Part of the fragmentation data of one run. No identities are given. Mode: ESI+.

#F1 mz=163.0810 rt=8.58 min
| m/z | RA |
| :-: | :-: |
| 89.037 | 38 |
| 105.032 | 68 |
| 107.063 | 48 |
| 117.982 | 87 |
| 119.009 | 60 |
| 122.069 | 100 |
| 124.084 | 43 |
| 145.027 | 50 |
| 145.072 | 30 |
| 148.082 | 82 |

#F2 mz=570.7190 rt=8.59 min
| m/z | RA |
| :-: | :-: |
| 87.046 | 10 |
| 175.133 | 13 |
| 186.124 | 10 |
| 220.185 | 7 |
| 253.768 | 8 |
| 267.174 | 9 |
| 280.195 | 7 |
| 337.103 | 9 |
| 568.298 | 12 |
| 570.718 | 100 |

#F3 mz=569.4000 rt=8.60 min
| m/z | RA |
| :-: | :-: |
| 157.104 | 41 |
| 176.135 | 100 |
| 181.090 | 68 |
| 186.127 | 54 |
| 226.951 | 65 |
| 312.319 | 45 |
| 337.112 | 85 |
| 365.129 | 51 |
| 522.566 | 43 |
| 567.600 | 48 |

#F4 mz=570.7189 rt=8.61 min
| m/z | RA |
| :-: | :-: |
| 81.032 | 17 |
| 117.090 | 15 |
| 148.010 | 8 |
| 186.126 | 16 |
| 244.166 | 8 |
| 337.108 | 11 |
| 505.890 | 11 |
| 567.354 | 8 |
| 568.355 | 8 |
| 570.723 | 100 |

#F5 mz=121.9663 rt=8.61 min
| m/z | RA |
| :-: | :-: |
| 83.060 | 2 |
| 95.057 | 1 |
| 103.960 | 2 |
| 104.953 | 1 |
| 106.891 | 1 |
| 121.966 | 100 |

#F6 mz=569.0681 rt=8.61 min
| m/z | RA |
| :-: | :-: |
| 81.028 | 68 |
| 99.042 | 72 |
| 165.055 | 59 |
| 175.131 | 81 |
| 186.124 | 91 |
| 267.175 | 60 |
| 427.975 | 65 |
| 517.436 | 72 |
| 554.374 | 75 |
| 567.426 | 100 |

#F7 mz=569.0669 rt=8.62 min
| m/z | RA |
| :-: | :-: |
| 175.133 | 63 |
| 186.124 | 74 |
| 226.954 | 56 |
| 244.155 | 46 |
| 302.206 | 47 |
| 313.196 | 41 |
| 337.103 | 100 |
| 565.554 | 54 |
| 566.429 | 39 |
| 567.419 | 57 |

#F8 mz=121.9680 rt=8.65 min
| m/z | RA |
| :-: | :-: |
| 80.936 | 1 |
| 82.066 | 1 |
| 82.937 | 1 |
| 87.054 | 1 |
| 103.953 | 2 |
| 107.022 | 1 |
| 108.069 | 1 |
| 119.009 | 1 |
| 121.966 | 100 |

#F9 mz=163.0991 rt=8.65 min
| m/z | RA |
| :-: | :-: |
| 95.060 | 6 |
| 107.073 | 8 |
| 119.010 | 9 |
| 121.068 | 8 |
| 123.092 | 15 |
| 124.068 | 5 |
| 133.074 | 7 |
| 136.052 | 7 |
| 148.085 | 17 |
| 163.096 | 100 |

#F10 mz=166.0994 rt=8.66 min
| m/z | RA |
| :-: | :-: |
| 83.067 | 2 |
| 107.062 | 6 |
| 123.079 | 2 |
| 124.087 | 58 |
| 125.085 | 10 |
| 148.084 | 11 |
| 149.082 | 3 |
| 150.070 | 3 |
| 152.080 | 2 |
| 166.097 | 100 |

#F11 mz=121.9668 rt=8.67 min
| m/z | RA |
| :-: | :-: |
| 80.938 | 1 |
| 82.080 | 1 |
| 83.058 | 1 |
| 95.062 | 1 |
| 98.009 | 2 |
| 98.950 | 1 |
| 108.945 | 1 |
| 119.086 | 1 |
| 121.965 | 100 |

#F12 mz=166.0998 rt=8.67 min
| m/z | RA |
| :-: | :-: |
| 81.046 | 3 |
| 84.044 | 3 |
| 107.061 | 3 |
| 109.971 | 3 |
| 123.090 | 3 |
| 124.087 | 67 |
| 125.085 | 12 |
| 131.049 | 2 |
| 148.086 | 11 |
| 166.098 | 100 |

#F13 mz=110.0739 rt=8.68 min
| m/z | RA |
| :-: | :-: |
| 88.005 | 15 |
| 93.047 | 6 |
| 97.009 | 16 |
| 97.994 | 5 |
| 106.015 | 12 |
| 110.071 | 100 |

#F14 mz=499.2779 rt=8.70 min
| m/z | RA |
| :-: | :-: |
| 123.044 | 10 |
| 157.099 | 11 |
| 184.886 | 16 |
| 203.127 | 17 |
| 226.951 | 38 |
| 319.784 | 13 |
| 320.868 | 12 |
| 497.273 | 16 |
| 497.385 | 21 |
| 499.271 | 100 |

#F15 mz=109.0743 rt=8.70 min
| m/z | RA |
| :-: | :-: |
| 93.049 | 10 |
| 98.950 | 7 |
| 109.077 | 100 |

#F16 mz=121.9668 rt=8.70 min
| m/z | RA |
| :-: | :-: |
| 80.051 | 1 |
| 82.064 | 2 |
| 83.062 | 2 |
| 95.061 | 1 |
| 100.948 | 1 |
| 103.953 | 1 |
| 108.944 | 1 |
| 121.966 | 100 |

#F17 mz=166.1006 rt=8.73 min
| m/z | RA |
| :-: | :-: |
| 83.063 | 3 |
| 85.039 | 3 |
| 86.062 | 3 |
| 97.067 | 2 |
| 123.088 | 3 |
| 124.086 | 85 |
| 125.080 | 26 |
| 148.087 | 15 |
| 149.087 | 9 |
| 166.098 | 100 |

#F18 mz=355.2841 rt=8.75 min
| m/z | RA |
| :-: | :-: |
| 90.977 | 5 |
| 115.042 | 5 |
| 158.084 | 5 |
| 184.891 | 5 |
| 184.983 | 6 |
| 254.863 | 5 |
| 264.034 | 6 |
| 353.198 | 9 |
| 353.263 | 13 |
| 355.284 | 100 |

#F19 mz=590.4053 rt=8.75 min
| m/z | RA |
| :-: | :-: |
| 117.089 | 8 |
| 186.128 | 10 |
| 215.143 | 7 |
| 247.828 | 7 |
| 287.203 | 4 |
| 587.548 | 100 |
| 588.550 | 48 |
| 588.754 | 5 |
| 588.892 | 6 |
| 590.403 | 81 |

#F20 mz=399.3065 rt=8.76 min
| m/z | RA |
| :-: | :-: |
| 122.102 | 4 |
| 132.987 | 4 |
| 179.911 | 5 |
| 211.049 | 4 |
| 234.021 | 6 |
| 260.046 | 4 |
| 377.998 | 8 |
| 397.178 | 6 |
| 397.293 | 8 |
| 399.306 | 100 |

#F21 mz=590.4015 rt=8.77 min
| m/z | RA |
| :-: | :-: |
| 81.031 | 7 |
| 186.124 | 10 |
| 247.833 | 6 |
| 267.169 | 5 |
| 337.106 | 4 |
| 587.478 | 5 |
| 587.548 | 100 |
| 588.394 | 4 |
| 588.553 | 45 |
| 590.402 | 67 |

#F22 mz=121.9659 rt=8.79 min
| m/z | RA |
| :-: | :-: |
| 95.061 | 3 |
| 106.059 | 1 |
| 119.016 | 2 |
| 121.966 | 100 |

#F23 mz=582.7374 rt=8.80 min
| m/z | RA |
| :-: | :-: |
| 80.948 | 35 |
| 81.030 | 93 |
| 117.091 | 58 |
| 186.120 | 39 |
| 244.165 | 100 |
| 271.076 | 44 |
| 351.258 | 36 |
| 399.943 | 42 |
| 438.280 | 39 |
| 558.023 | 90 |

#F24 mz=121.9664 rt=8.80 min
| m/z | RA |
| :-: | :-: |
| 80.941 | 2 |
| 82.068 | 3 |
| 98.953 | 2 |
| 103.961 | 1 |
| 105.046 | 1 |
| 106.070 | 2 |
| 121.965 | 100 |

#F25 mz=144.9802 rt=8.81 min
| m/z | RA |
| :-: | :-: |
| 121.966 | 100 |
| 122.966 | 2 |
| 123.963 | 4 |
| 131.961 | 10 |
| 144.982 | 27 |

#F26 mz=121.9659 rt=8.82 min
| m/z | RA |
| :-: | :-: |
| 83.055 | 1 |
| 95.060 | 1 |
| 103.956 | 1 |
| 106.066 | 1 |
| 108.946 | 1 |
| 119.954 | 1 |
| 121.966 | 100 |

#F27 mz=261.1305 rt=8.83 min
| m/z | RA |
| :-: | :-: |
| 137.090 | 8 |
| 139.089 | 6 |
| 147.096 | 9 |
| 159.089 | 6 |
| 159.117 | 9 |
| 201.132 | 6 |
| 219.142 | 13 |
| 220.066 | 6 |
| 220.106 | 7 |
| 261.129 | 100 |

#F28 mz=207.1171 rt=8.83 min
| m/z | RA |
| :-: | :-: |
| 107.053 | 22 |
| 124.086 | 42 |
| 135.972 | 20 |
| 146.087 | 22 |
| 150.063 | 24 |
| 165.065 | 18 |
| 165.110 | 100 |
| 166.108 | 20 |
| 189.099 | 54 |
| 192.989 | 18 |

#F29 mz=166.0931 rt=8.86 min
| m/z | RA |
| :-: | :-: |
| 83.062 | 3 |
| 84.044 | 3 |
| 123.091 | 3 |
| 124.024 | 2 |
| 124.061 | 2 |
| 124.087 | 100 |
| 125.081 | 19 |
| 126.077 | 2 |
| 148.088 | 8 |
| 149.084 | 4 |

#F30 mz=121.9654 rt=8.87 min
| m/z | RA |
| :-: | :-: |
| 98.949 | 1 |
| 103.957 | 1 |
| 107.060 | 1 |
| 113.961 | 1 |
| 121.966 | 100 |

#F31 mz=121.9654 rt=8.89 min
| m/z | RA |
| :-: | :-: |
| 80.943 | 1 |
| 81.076 | 1 |
| 95.061 | 1 |
| 103.954 | 1 |
| 121.966 | 100 |

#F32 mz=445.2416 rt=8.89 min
| m/z | RA |
| :-: | :-: |
| 149.024 | 23 |
| 169.093 | 19 |
| 233.092 | 19 |
| 333.102 | 21 |
| 389.171 | 66 |
| 389.203 | 19 |
| 399.232 | 27 |
| 400.243 | 17 |
| 443.226 | 18 |
| 443.335 | 100 |

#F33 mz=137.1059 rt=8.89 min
| m/z | RA |
| :-: | :-: |
| 76.935 | 10 |
| 79.053 | 11 |
| 83.049 | 8 |
| 96.081 | 14 |
| 97.076 | 5 |
| 109.074 | 11 |
| 116.973 | 8 |
| 137.108 | 100 |

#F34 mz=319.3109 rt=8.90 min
| m/z | RA |
| :-: | :-: |
| 111.041 | 7 |
| 122.084 | 9 |
| 213.112 | 13 |
| 215.127 | 6 |
| 231.136 | 6 |
| 250.083 | 6 |
| 263.160 | 12 |
| 297.080 | 6 |
| 317.124 | 13 |
| 319.314 | 100 |

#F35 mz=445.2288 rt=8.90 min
| m/z | RA |
| :-: | :-: |
| 179.073 | 7 |
| 277.041 | 5 |
| 331.232 | 5 |
| 333.113 | 6 |
| 344.160 | 6 |
| 399.236 | 14 |
| 443.224 | 6 |
| 443.271 | 8 |
| 443.335 | 36 |
| 445.235 | 100 |

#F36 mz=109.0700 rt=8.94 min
| m/z | RA |
| :-: | :-: |
| 80.940 | 78 |
| 98.960 | 100 |

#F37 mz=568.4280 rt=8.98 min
| m/z | RA |
| :-: | :-: |
| 133.100 | 18 |
| 205.162 | 21 |
| 281.292 | 28 |
| 282.282 | 57 |
| 283.286 | 18 |
| 310.311 | 100 |
| 311.310 | 24 |
| 565.566 | 84 |
| 566.572 | 22 |
| 568.430 | 35 |

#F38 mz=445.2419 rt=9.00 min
| m/z | RA |
| :-: | :-: |
| 97.104 | 15 |
| 203.151 | 13 |
| 315.100 | 25 |
| 341.196 | 19 |
| 389.165 | 22 |
| 400.242 | 18 |
| 431.805 | 16 |
| 442.464 | 15 |
| 443.256 | 17 |
| 443.332 | 100 |

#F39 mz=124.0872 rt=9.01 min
| m/z | RA |
| :-: | :-: |
| 83.060 | 1 |
| 124.087 | 100 |

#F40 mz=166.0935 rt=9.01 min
| m/z | RA |
| :-: | :-: |
| 84.052 | 3 |
| 84.064 | 2 |
| 97.078 | 2 |
| 124.086 | 100 |
| 125.080 | 19 |
| 138.122 | 2 |
| 148.089 | 7 |
| 149.071 | 3 |
| 149.078 | 3 |
| 153.073 | 2 |

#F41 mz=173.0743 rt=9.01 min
| m/z | RA |
| :-: | :-: |
| 88.062 | 6 |
| 129.068 | 6 |
| 130.061 | 12 |
| 145.081 | 6 |
| 173.078 | 100 |

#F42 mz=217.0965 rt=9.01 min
| m/z | RA |
| :-: | :-: |
| 80.947 | 72 |
| 87.043 | 75 |
| 134.084 | 75 |
| 147.065 | 69 |
| 159.117 | 63 |
| 160.086 | 59 |
| 172.982 | 69 |
| 174.950 | 100 |
| 199.121 | 81 |
| 200.011 | 75 |

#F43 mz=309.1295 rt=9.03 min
| m/z | RA |
| :-: | :-: |
| 163.070 | 9 |
| 168.038 | 10 |
| 169.031 | 16 |
| 193.110 | 8 |
| 239.147 | 10 |
| 251.123 | 17 |
| 270.281 | 12 |
| 307.154 | 12 |
| 307.182 | 12 |
| 309.128 | 100 |

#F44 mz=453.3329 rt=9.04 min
| m/z | RA |
| :-: | :-: |
| 162.085 | 8 |
| 187.036 | 46 |
| 188.038 | 16 |
| 205.047 | 11 |
| 218.917 | 7 |
| 223.096 | 7 |
| 231.165 | 7 |
| 450.271 | 7 |
| 451.274 | 15 |
| 453.331 | 100 |

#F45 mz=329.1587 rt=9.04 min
| m/z | RA |
| :-: | :-: |
| 123.086 | 8 |
| 124.089 | 15 |
| 149.059 | 57 |
| 158.965 | 13 |
| 277.175 | 8 |
| 283.155 | 11 |
| 319.995 | 7 |
| 327.180 | 9 |
| 327.251 | 9 |
| 329.155 | 100 |

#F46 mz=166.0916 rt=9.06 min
| m/z | RA |
| :-: | :-: |
| 84.046 | 2 |
| 84.065 | 2 |
| 108.047 | 2 |
| 120.085 | 4 |
| 124.064 | 2 |
| 124.087 | 100 |
| 125.074 | 16 |
| 147.089 | 2 |
| 148.089 | 13 |
| 150.062 | 2 |

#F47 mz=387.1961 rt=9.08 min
| m/z | RA |
| :-: | :-: |
| 87.980 | 9 |
| 149.056 | 12 |
| 163.147 | 8 |
| 184.892 | 8 |
| 191.078 | 8 |
| 341.196 | 7 |
| 385.188 | 11 |
| 385.246 | 24 |
| 385.288 | 39 |
| 387.198 | 100 |

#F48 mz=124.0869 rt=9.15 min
| m/z | RA |
| :-: | :-: |
| 83.061 | 2 |
| 124.087 | 100 |

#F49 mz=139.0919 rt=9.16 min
| m/z | RA |
| :-: | :-: |
| 80.053 | 7 |
| 82.065 | 10 |
| 97.075 | 10 |
| 98.061 | 7 |
| 111.057 | 7 |
| 116.970 | 10 |
| 122.068 | 14 |
| 123.053 | 6 |
| 139.089 | 100 |

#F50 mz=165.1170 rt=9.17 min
| m/z | RA |
| :-: | :-: |
| 83.059 | 7 |
| 84.045 | 4 |
| 96.074 | 3 |
| 107.058 | 7 |
| 111.059 | 5 |
| 123.088 | 11 |
| 124.087 | 100 |
| 125.082 | 16 |
| 139.975 | 3 |
| 148.087 | 13 |

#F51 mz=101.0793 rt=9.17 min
| m/z | RA |
| :-: | :-: |
| 83.085 | 100 |

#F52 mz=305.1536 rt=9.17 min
| m/z | RA |
| :-: | :-: |
| 125.119 | 7 |
| 185.071 | 7 |
| 190.002 | 7 |
| 208.110 | 5 |
| 226.108 | 6 |
| 247.101 | 7 |
| 288.235 | 6 |
| 303.132 | 11 |
| 303.171 | 6 |
| 305.157 | 100 |

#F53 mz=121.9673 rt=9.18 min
| m/z | RA |
| :-: | :-: |
| 79.056 | 2 |
| 80.007 | 1 |
| 80.939 | 1 |
| 82.053 | 1 |
| 82.067 | 1 |
| 83.059 | 1 |
| 103.956 | 2 |
| 105.066 | 1 |
| 121.966 | 100 |

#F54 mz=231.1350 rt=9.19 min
| m/z | RA |
| :-: | :-: |
| 148.086 | 72 |
| 149.083 | 43 |
| 150.102 | 15 |
| 159.078 | 12 |
| 184.887 | 15 |
| 188.096 | 11 |
| 189.115 | 23 |
| 190.113 | 21 |
| 206.999 | 11 |
| 231.132 | 100 |

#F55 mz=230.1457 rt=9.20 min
| m/z | RA |
| :-: | :-: |
| 124.086 | 21 |
| 148.087 | 100 |
| 149.073 | 52 |
| 170.068 | 14 |
| 173.086 | 18 |
| 184.876 | 14 |
| 189.118 | 23 |
| 190.109 | 19 |
| 193.080 | 16 |
| 203.135 | 15 |

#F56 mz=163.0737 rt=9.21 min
| m/z | RA |
| :-: | :-: |
| 83.062 | 49 |
| 105.033 | 63 |
| 115.961 | 34 |
| 120.072 | 64 |
| 121.080 | 37 |
| 122.084 | 39 |
| 124.089 | 100 |
| 135.005 | 44 |
| 136.091 | 47 |
| 146.062 | 39 |

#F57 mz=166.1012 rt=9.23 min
| m/z | RA |
| :-: | :-: |
| 83.060 | 4 |
| 107.060 | 1 |
| 120.088 | 1 |
| 124.086 | 53 |
| 124.113 | 1 |
| 125.084 | 6 |
| 147.088 | 1 |
| 148.086 | 6 |
| 149.073 | 4 |
| 166.098 | 100 |

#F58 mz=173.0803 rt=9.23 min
| m/z | RA |
| :-: | :-: |
| 101.075 | 5 |
| 130.059 | 16 |
| 146.069 | 5 |
| 149.993 | 10 |
| 173.078 | 100 |

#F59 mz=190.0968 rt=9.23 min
| m/z | RA |
| :-: | :-: |
| 104.011 | 16 |
| 122.019 | 21 |
| 130.026 | 25 |
| 146.067 | 13 |
| 148.083 | 32 |
| 163.093 | 23 |
| 163.110 | 15 |
| 165.984 | 26 |
| 172.089 | 24 |
| 190.098 | 100 |

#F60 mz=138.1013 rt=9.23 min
| m/z | RA |
| :-: | :-: |
| 97.079 | 9 |
| 98.071 | 5 |
| 110.072 | 6 |
| 111.090 | 7 |
| 136.086 | 6 |
| 136.097 | 9 |
| 138.102 | 100 |

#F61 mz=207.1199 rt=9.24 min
| m/z | RA |
| :-: | :-: |
| 83.060 | 23 |
| 124.087 | 48 |
| 125.129 | 27 |
| 132.075 | 18 |
| 148.083 | 38 |
| 150.066 | 31 |
| 165.090 | 14 |
| 165.115 | 100 |
| 166.102 | 37 |
| 191.099 | 16 |

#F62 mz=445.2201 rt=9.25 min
| m/z | RA |
| :-: | :-: |
| 115.082 | 11 |
| 183.061 | 9 |
| 208.958 | 11 |
| 259.030 | 9 |
| 315.092 | 13 |
| 386.782 | 9 |
| 389.172 | 20 |
| 399.237 | 14 |
| 443.225 | 13 |
| 443.331 | 100 |

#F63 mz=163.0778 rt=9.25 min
| m/z | RA |
| :-: | :-: |
| 105.032 | 100 |
| 107.060 | 96 |
| 117.982 | 42 |
| 121.077 | 48 |
| 123.093 | 67 |
| 124.082 | 48 |
| 127.122 | 56 |
| 132.083 | 56 |
| 148.085 | 48 |

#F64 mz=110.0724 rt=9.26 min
| m/z | RA |
| :-: | :-: |
| 97.010 | 14 |
| 106.014 | 8 |
| 110.070 | 100 |

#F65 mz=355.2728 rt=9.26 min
| m/z | RA |
| :-: | :-: |
| 138.075 | 49 |
| 176.083 | 39 |
| 235.120 | 30 |
| 265.158 | 50 |
| 266.980 | 32 |
| 295.149 | 33 |
| 314.045 | 36 |
| 353.152 | 38 |
| 353.208 | 100 |
| 353.262 | 66 |

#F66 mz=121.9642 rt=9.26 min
| m/z | RA |
| :-: | :-: |
| 80.942 | 1 |
| 95.059 | 1 |
| 103.953 | 1 |
| 107.060 | 1 |
| 108.073 | 1 |
| 121.966 | 100 |

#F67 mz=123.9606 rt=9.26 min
| m/z | RA |
| :-: | :-: |
| 83.059 | 9 |
| 123.963 | 100 |

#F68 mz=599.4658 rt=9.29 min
| m/z | RA |
| :-: | :-: |
| 87.046 | 12 |
| 193.083 | 8 |
| 226.958 | 8 |
| 467.247 | 9 |
| 479.316 | 8 |
| 571.468 | 9 |
| 596.386 | 9 |
| 597.323 | 9 |
| 597.443 | 8 |
| 599.463 | 100 |

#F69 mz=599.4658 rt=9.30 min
| m/z | RA |
| :-: | :-: |
| 99.080 | 2 |
| 215.145 | 3 |
| 253.931 | 2 |
| 317.206 | 3 |
| 343.219 | 2 |
| 365.140 | 2 |
| 595.767 | 2 |
| 596.373 | 2 |
| 596.887 | 10 |
| 599.464 | 100 |

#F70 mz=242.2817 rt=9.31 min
| m/z | RA |
| :-: | :-: |
| 97.109 | 7 |
| 125.096 | 8 |
| 186.067 | 9 |
| 186.112 | 8 |
| 195.968 | 7 |
| 200.135 | 8 |
| 201.107 | 9 |
| 215.978 | 6 |
| 218.037 | 5 |
| 242.284 | 100 |

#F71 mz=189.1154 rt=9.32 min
| m/z | RA |
| :-: | :-: |
| 81.043 | 6 |
| 84.045 | 7 |
| 87.978 | 11 |
| 125.073 | 7 |
| 130.025 | 7 |
| 131.058 | 8 |
| 133.076 | 7 |
| 172.083 | 9 |
| 189.112 | 100 |

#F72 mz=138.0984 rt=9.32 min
| m/z | RA |
| :-: | :-: |
| 96.061 | 52 |
| 98.078 | 100 |
| 111.056 | 50 |
| 120.085 | 38 |

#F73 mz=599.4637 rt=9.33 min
| m/z | RA |
| :-: | :-: |
| 81.032 | 4 |
| 137.111 | 5 |
| 141.091 | 4 |
| 233.023 | 4 |
| 317.209 | 4 |
| 327.835 | 4 |
| 370.100 | 5 |
| 596.397 | 5 |
| 597.294 | 14 |
| 599.463 | 100 |

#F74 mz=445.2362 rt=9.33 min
| m/z | RA |
| :-: | :-: |
| 179.068 | 7 |
| 235.125 | 4 |
| 255.116 | 4 |
| 333.092 | 3 |
| 389.167 | 4 |
| 390.175 | 3 |
| 399.243 | 4 |
| 442.367 | 4 |
| 443.337 | 39 |
| 445.236 | 100 |

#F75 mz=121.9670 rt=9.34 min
| m/z | RA |
| :-: | :-: |
| 83.049 | 1 |
| 83.061 | 1 |
| 95.064 | 1 |
| 98.950 | 1 |
| 103.954 | 1 |
| 121.966 | 100 |

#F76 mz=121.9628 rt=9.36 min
| m/z | RA |
| :-: | :-: |
| 121.047 | 1 |
| 121.078 | 2 |
| 121.910 | 1 |
| 121.965 | 100 |
| 122.070 | 2 |
| 122.097 | 9 |

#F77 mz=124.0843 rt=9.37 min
| m/z | RA |
| :-: | :-: |
| 83.061 | 1 |
| 124.087 | 100 |

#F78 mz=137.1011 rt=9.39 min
| m/z | RA |
| :-: | :-: |
| 82.066 | 92 |
| 94.063 | 92 |
| 95.062 | 88 |
| 96.068 | 68 |
| 121.048 | 100 |
| 122.086 | 76 |
| 123.965 | 76 |

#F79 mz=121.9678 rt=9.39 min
| m/z | RA |
| :-: | :-: |
| 81.045 | 1 |
| 83.053 | 1 |
| 95.060 | 1 |
| 98.949 | 2 |
| 103.958 | 1 |
| 105.067 | 2 |
| 107.062 | 1 |
| 114.979 | 1 |
| 121.966 | 100 |

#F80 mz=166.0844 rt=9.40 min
| m/z | RA |
| :-: | :-: |
| 83.060 | 5 |
| 84.045 | 2 |
| 107.062 | 5 |
| 124.060 | 4 |
| 124.086 | 100 |
| 125.082 | 13 |
| 126.089 | 3 |
| 138.088 | 3 |
| 149.073 | 2 |
| 150.066 | 2 |

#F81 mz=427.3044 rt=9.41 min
| m/z | RA |
| :-: | :-: |
| 100.111 | 6 |
| 179.069 | 9 |
| 209.080 | 6 |
| 287.101 | 6 |
| 289.217 | 7 |
| 327.171 | 6 |
| 340.147 | 7 |
| 425.211 | 35 |
| 425.332 | 9 |
| 427.302 | 100 |

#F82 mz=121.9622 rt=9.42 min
| m/z | RA |
| :-: | :-: |
| 81.045 | 1 |
| 103.954 | 1 |
| 105.071 | 1 |
| 108.060 | 1 |
| 121.965 | 100 |

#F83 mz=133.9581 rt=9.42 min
| m/z | RA |
| :-: | :-: |
| 90.064 | 7 |
| 111.038 | 5 |
| 121.964 | 5 |
| 122.969 | 11 |
| 123.963 | 100 |
| 133.957 | 7 |

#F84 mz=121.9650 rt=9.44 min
| m/z | RA |
| :-: | :-: |
| 80.051 | 1 |
| 81.071 | 1 |
| 95.060 | 1 |
| 96.066 | 1 |
| 98.947 | 1 |
| 103.955 | 1 |
| 114.979 | 1 |
| 121.966 | 100 |

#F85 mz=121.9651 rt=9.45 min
| m/z | RA |
| :-: | :-: |
| 82.063 | 1 |
| 121.966 | 100 |

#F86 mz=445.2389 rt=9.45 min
| m/z | RA |
| :-: | :-: |
| 101.071 | 7 |
| 179.067 | 18 |
| 182.970 | 6 |
| 259.034 | 9 |
| 287.096 | 6 |
| 333.103 | 6 |
| 399.231 | 5 |
| 443.225 | 7 |
| 443.333 | 50 |
| 445.235 | 100 |

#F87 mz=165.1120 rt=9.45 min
| m/z | RA |
| :-: | :-: |
| 83.060 | 5 |
| 107.062 | 8 |
| 108.056 | 2 |
| 123.087 | 3 |
| 124.087 | 100 |
| 125.082 | 8 |
| 147.093 | 8 |
| 148.087 | 10 |
| 149.072 | 5 |
| 165.112 | 56 |

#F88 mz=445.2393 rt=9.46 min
| m/z | RA |
| :-: | :-: |
| 223.093 | 8 |
| 333.113 | 5 |
| 343.159 | 6 |
| 371.153 | 5 |
| 371.233 | 6 |
| 389.167 | 15 |
| 399.222 | 5 |
| 443.221 | 15 |
| 443.338 | 44 |
| 445.234 | 100 |

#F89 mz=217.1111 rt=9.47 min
| m/z | RA |
| :-: | :-: |
| 90.966 | 51 |
| 119.156 | 63 |
| 133.078 | 61 |
| 136.115 | 61 |
| 141.081 | 63 |
| 150.098 | 59 |
| 160.099 | 75 |
| 173.986 | 65 |
| 176.093 | 61 |
| 200.125 | 100 |

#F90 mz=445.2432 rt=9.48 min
| m/z | RA |
| :-: | :-: |
| 123.044 | 13 |
| 179.065 | 10 |
| 237.153 | 10 |
| 303.717 | 10 |
| 333.113 | 11 |
| 337.114 | 10 |
| 341.197 | 9 |
| 389.165 | 35 |
| 399.237 | 12 |
| 443.336 | 100 |

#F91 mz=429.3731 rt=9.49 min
| m/z | RA |
| :-: | :-: |
| 123.044 | 9 |
| 149.097 | 16 |
| 164.083 | 10 |
| 165.089 | 100 |
| 205.119 | 12 |
| 247.170 | 10 |
| 427.218 | 12 |
| 427.244 | 24 |
| 427.304 | 79 |
| 429.377 | 82 |

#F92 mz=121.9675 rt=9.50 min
| m/z | RA |
| :-: | :-: |
| 81.045 | 1 |
| 94.025 | 1 |
| 98.950 | 1 |
| 102.990 | 1 |
| 103.956 | 1 |
| 121.966 | 100 |

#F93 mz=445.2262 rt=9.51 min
| m/z | RA |
| :-: | :-: |
| 179.067 | 15 |
| 237.113 | 8 |
| 259.036 | 14 |
| 315.103 | 10 |
| 371.170 | 13 |
| 389.165 | 31 |
| 399.237 | 21 |
| 443.229 | 23 |
| 443.290 | 15 |
| 443.336 | 100 |

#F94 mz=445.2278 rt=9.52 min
| m/z | RA |
| :-: | :-: |
| 90.978 | 10 |
| 197.076 | 14 |
| 315.101 | 10 |
| 371.224 | 8 |
| 389.177 | 8 |
| 399.233 | 12 |
| 404.966 | 8 |
| 443.227 | 17 |
| 443.261 | 18 |
| 443.330 | 100 |

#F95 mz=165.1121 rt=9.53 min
| m/z | RA |
| :-: | :-: |
| 83.060 | 8 |
| 84.045 | 3 |
| 107.061 | 6 |
| 124.086 | 100 |
| 124.111 | 3 |
| 125.071 | 16 |
| 125.112 | 3 |
| 148.088 | 20 |
| 149.073 | 5 |
| 165.112 | 68 |

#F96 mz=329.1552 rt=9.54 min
| m/z | RA |
| :-: | :-: |
| 85.040 | 6 |
| 137.059 | 11 |
| 139.035 | 6 |
| 149.063 | 20 |
| 176.983 | 9 |
| 205.115 | 6 |
| 255.120 | 11 |
| 327.141 | 8 |
| 327.170 | 12 |
| 329.157 | 100 |

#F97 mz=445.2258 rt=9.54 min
| m/z | RA |
| :-: | :-: |
| 159.017 | 9 |
| 315.094 | 17 |
| 333.120 | 10 |
| 388.221 | 9 |
| 389.174 | 23 |
| 399.233 | 13 |
| 404.978 | 10 |
| 443.207 | 10 |
| 443.300 | 27 |
| 443.336 | 100 |

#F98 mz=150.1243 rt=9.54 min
| m/z | RA |
| :-: | :-: |
| 80.948 | 15 |
| 82.066 | 19 |
| 91.054 | 22 |
| 109.037 | 18 |
| 109.053 | 29 |
| 109.077 | 26 |
| 111.093 | 19 |
| 123.094 | 15 |
| 128.048 | 15 |
| 150.126 | 100 |

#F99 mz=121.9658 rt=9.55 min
| m/z | RA |
| :-: | :-: |
| 95.059 | 1 |
| 95.887 | 1 |
| 105.954 | 1 |
| 108.945 | 1 |
| 121.966 | 100 |

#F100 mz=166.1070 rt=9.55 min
| m/z | RA |
| :-: | :-: |
| 83.063 | 6 |
| 84.045 | 12 |
| 84.080 | 2 |
| 124.087 | 100 |
| 125.082 | 21 |
| 148.085 | 7 |
| 149.062 | 3 |
| 149.082 | 9 |
| 150.064 | 3 |
| 150.124 | 3 |

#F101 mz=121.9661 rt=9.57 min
| m/z | RA |
| :-: | :-: |
| 81.046 | 1 |
| 110.124 | 1 |
| 121.966 | 100 |

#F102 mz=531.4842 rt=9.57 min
| m/z | RA |
| :-: | :-: |
| 82.038 | 6 |
| 101.071 | 6 |
| 134.109 | 5 |
| 181.096 | 6 |
| 190.019 | 5 |
| 365.142 | 8 |
| 529.288 | 9 |
| 529.332 | 8 |
| 529.404 | 8 |
| 531.485 | 100 |

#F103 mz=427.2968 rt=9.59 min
| m/z | RA |
| :-: | :-: |
| 89.058 | 8 |
| 197.996 | 7 |
| 221.077 | 12 |
| 324.762 | 8 |
| 360.729 | 8 |
| 364.226 | 8 |
| 425.186 | 18 |
| 425.217 | 12 |
| 425.315 | 8 |
| 427.301 | 100 |

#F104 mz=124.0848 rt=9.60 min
| m/z | RA |
| :-: | :-: |
| 83.061 | 1 |
| 107.060 | 1 |
| 124.087 | 100 |

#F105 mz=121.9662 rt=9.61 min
| m/z | RA |
| :-: | :-: |
| 83.068 | 1 |
| 94.054 | 1 |
| 98.950 | 1 |
| 102.987 | 1 |
| 103.958 | 1 |
| 116.047 | 1 |
| 121.966 | 100 |

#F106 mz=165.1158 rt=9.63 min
| m/z | RA |
| :-: | :-: |
| 80.870 | 5 |
| 83.062 | 7 |
| 84.034 | 5 |
| 107.061 | 6 |
| 123.090 | 6 |
| 124.085 | 98 |
| 125.082 | 26 |
| 147.093 | 6 |
| 148.086 | 21 |
| 165.112 | 100 |

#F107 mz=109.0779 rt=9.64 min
| m/z | RA |
| :-: | :-: |
| 80.940 | 4 |
| 87.006 | 6 |
| 93.046 | 5 |
| 98.950 | 4 |
| 109.075 | 100 |

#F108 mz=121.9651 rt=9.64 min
| m/z | RA |
| :-: | :-: |
| 98.045 | 1 |
| 104.956 | 1 |
| 121.966 | 100 |

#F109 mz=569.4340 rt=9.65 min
| m/z | RA |
| :-: | :-: |
| 135.081 | 18 |
| 157.102 | 19 |
| 203.142 | 18 |
| 205.158 | 82 |
| 206.161 | 20 |
| 337.105 | 16 |
| 489.363 | 17 |
| 567.302 | 17 |
| 567.365 | 24 |
| 567.418 | 100 |

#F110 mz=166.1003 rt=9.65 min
| m/z | RA |
| :-: | :-: |
| 83.063 | 3 |
| 84.047 | 2 |
| 97.079 | 2 |
| 124.086 | 67 |
| 125.080 | 12 |
| 147.067 | 2 |
| 148.085 | 7 |
| 149.090 | 3 |
| 150.061 | 2 |
| 166.097 | 100 |

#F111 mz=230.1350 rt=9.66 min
| m/z | RA |
| :-: | :-: |
| 110.023 | 27 |
| 148.089 | 100 |
| 149.082 | 51 |
| 150.072 | 37 |
| 162.097 | 30 |
| 172.097 | 29 |
| 173.108 | 37 |
| 189.113 | 39 |
| 190.100 | 41 |
| 213.108 | 30 |

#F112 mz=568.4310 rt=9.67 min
| m/z | RA |
| :-: | :-: |
| 165.127 | 18 |
| 185.133 | 16 |
| 191.144 | 15 |
| 205.156 | 100 |
| 206.161 | 17 |
| 282.302 | 15 |
| 326.272 | 19 |
| 488.367 | 19 |
| 551.426 | 16 |
| 568.434 | 23 |

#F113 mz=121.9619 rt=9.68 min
| m/z | RA |
| :-: | :-: |
| 82.064 | 2 |
| 105.953 | 1 |
| 121.965 | 100 |

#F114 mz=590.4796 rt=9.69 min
| m/z | RA |
| :-: | :-: |
| 133.973 | 9 |
| 206.137 | 8 |
| 287.183 | 7 |
| 337.102 | 9 |
| 437.215 | 8 |
| 587.554 | 26 |
| 588.393 | 19 |
| 588.555 | 21 |
| 588.890 | 18 |
| 590.472 | 100 |

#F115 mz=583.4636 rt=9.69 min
| m/z | RA |
| :-: | :-: |
| 207.099 | 67 |
| 264.197 | 100 |
| 268.135 | 84 |
| 295.148 | 58 |
| 329.163 | 60 |
| 365.130 | 74 |
| 558.017 | 70 |
| 580.401 | 58 |
| 580.505 | 81 |
| 581.267 | 98 |

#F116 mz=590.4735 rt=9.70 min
| m/z | RA |
| :-: | :-: |
| 232.138 | 8 |
| 266.885 | 9 |
| 307.289 | 11 |
| 348.238 | 9 |
| 587.415 | 10 |
| 587.556 | 19 |
| 588.386 | 35 |
| 588.549 | 23 |
| 588.890 | 12 |
| 590.471 | 100 |

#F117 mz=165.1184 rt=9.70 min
| m/z | RA |
| :-: | :-: |
| 82.068 | 4 |
| 83.059 | 4 |
| 84.046 | 5 |
| 107.060 | 7 |
| 124.086 | 100 |
| 125.077 | 13 |
| 125.108 | 4 |
| 147.096 | 4 |
| 148.087 | 27 |
| 149.088 | 4 |

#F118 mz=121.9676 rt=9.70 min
| m/z | RA |
| :-: | :-: |
| 82.056 | 1 |
| 83.061 | 1 |
| 95.068 | 1 |
| 105.845 | 1 |
| 107.060 | 1 |
| 116.077 | 1 |
| 121.966 | 100 |

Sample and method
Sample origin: Homo sapiens
MS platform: impact
Sample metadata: material: feces; clinical group: healthy; method: C18 reverse phase, ESI positive, Maxis Impact HD; time: day 2; extract: ethanol-water (9:1)
Dataset: Malawi Legume Study
Tags: Stool, metabolomics
